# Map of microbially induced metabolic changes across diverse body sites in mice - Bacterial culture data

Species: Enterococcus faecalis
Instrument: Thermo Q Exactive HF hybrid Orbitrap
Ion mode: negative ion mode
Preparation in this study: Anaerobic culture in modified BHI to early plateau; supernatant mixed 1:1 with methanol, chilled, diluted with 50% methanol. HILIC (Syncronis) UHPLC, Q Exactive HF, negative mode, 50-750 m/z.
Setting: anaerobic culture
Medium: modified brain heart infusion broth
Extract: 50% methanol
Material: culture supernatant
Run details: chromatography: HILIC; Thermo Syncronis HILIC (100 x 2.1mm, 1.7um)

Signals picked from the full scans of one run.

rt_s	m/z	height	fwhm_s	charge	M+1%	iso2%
445	156.063	1.7e4	8	-	-	-
445	140.985	1.6e4	29	-	-	-
445	289.955	1.6e4	6	-	-	-
445	451.108	1.2e4	4	-	-	-
445	386.239	1.1e4	4	-	-	-
445	397.068	1.1e4	4	-	-	-
445	347.121	1.1e4	5	-	-	-
445	306.011	1.0e4	4	-	-	-
445	405.103	1.0e4	3	-	-	-
445	383.121	7.5e4	4	1	19	-
445	465.171	5.4e4	5	1	17	-
445	325.995	5.1e4	5	1	10	11
445	341.107	3.3e4	12	1	12	-
445	238.024	2.4e4	5	-	-	-
445	533.158	1.9e4	4	-	-	-
445	202.048	1.8e4	5	-	-	-
445	142.981	1.5e4	7	-	-	-
445	347.977	1.2e4	5	-	-	-
446	320.160	1.0e5	5	1	16	-
446	387.113	7.0e4	16	1	14	-
446	135.970	4.4e4	67	-	-	-
446	560.274	1.4e4	10	1	27	-
446	103.003	1.4e4	21	-	-	-
446	388.147	1.4e4	5	-	-	-
447	331.103	7.1e4	8	-	-	-
448	249.807	2.0e4	4	-	-	-
448	350.170	1.7e4	5	1	25	-
448	184.072	1.5e4	5	-	-	-
448	98.906	1.1e4	14	-	-	-
449	398.189	2.4e4	10	-	-	-
449	113.009	2.0e4	4	-	-	-
449	297.144	1.4e4	4	-	-	-
449	192.928	3.6e4	6	-	-	-
449	112.963	2.5e4	14	-	-	-
449	121.913	1.8e4	25	-	-	-
449	201.037	1.3e4	20	-	-	-
449	545.280	1.2e4	8	1	24	-
449	401.239	1.1e4	8	-	-	-
450	213.124	2.7e4	8	1	11	-
450	249.807	2.7e4	4	-	-	-
451	265.118	7.1e4	5	1	13	-
451	153.032	2.5e4	5	-	-	-
452	401.128	9.1e4	5	1	14	-
452	373.004	6.4e4	3	-	-	-
452	111.020	2.6e4	5	-	-	-
452	245.095	2.6e4	7	1	10	-
452	394.986	1.1e4	3	-	-	-
453	372.212	3.2e4	8	1	16	-
454	166.054	8.4e4	70	-	-	-
454	304.132	1.4e4	4	-	-	-
454	298.176	1.0e4	5	-	-	-
455	328.044	9.8e4	4	1	11	-
455	291.145	5.4e4	4	1	15	-
455	337.150	4.1e4	4	1	12	-
455	749.349	3.0e4	24	-	-	-
455	396.031	1.3e4	5	-	-	-
455	274.176	9.0e4	5	1	14	-
455	284.098	4.4e4	57	1	11	-
456	113.007	5.8e4	5	-	-	-
456	120.012	4.0e4	8	-	-	-
456	193.072	3.8e4	4	1	12	-
456	488.059	1.2e4	12	-	-	-
457	112.993	1.4e4	6	-	-	-
457	181.976	1.2e4	14	-	-	-
458	112.963	6.7e4	10	-	-	-
458	187.999	2.9e4	8	-	-	-
458	278.074	2.3e4	5	1	11	-
458	240.098	1.9e4	6	1	13	-
458	384.934	7.4e4	11	-	-	-
458	452.921	3.7e4	12	1	9	-
458	265.118	3.1e4	5	-	-	-
458	520.908	2.0e4	11	-	-	-
458	468.894	1.7e4	14	-	-	-
458	409.244	1.3e4	7	-	-	-
458	536.882	1.1e4	12	-	-	-
458	429.233	1.1e4	5	-	-	-
459	272.160	5.2e4	5	1	16	-
459	554.231	2.2e4	7	-	-	-
460	516.247	6.0e4	5	1	24	5
460	628.261	3.2e4	5	1	23	-
460	184.072	2.5e4	6	-	-	-
460	400.907	2.0e4	16	-	-	-
460	586.286	1.6e4	5	1	29	-
460	112.977	1.3e4	3	-	-	-
460	343.197	1.2e4	4	-	-	-
461	114.055	3.0e4	5	-	-	-
461	182.043	2.7e4	5	-	-	-
461	745.321	1.3e4	5	1	34	-
461	621.215	1.1e4	13	1	33	-
461	113.007	6.0e4	5	-	-	-
462	226.130	4.3e4	4	-	-	-
462	357.213	3.7e4	5	1	14	-
462	401.239	1.8e4	5	-	-	-
462	112.978	1.1e4	5	-	-	-
462	629.328	1.1e4	5	1	35	-
463	553.228	7.5e4	12	-	-	-
463	401.128	4.0e4	7	-	-	-
463	657.323	3.6e4	16	1	34	-
463	286.092	2.6e4	4	-	-	-
463	323.082	2.5e4	5	-	-	-
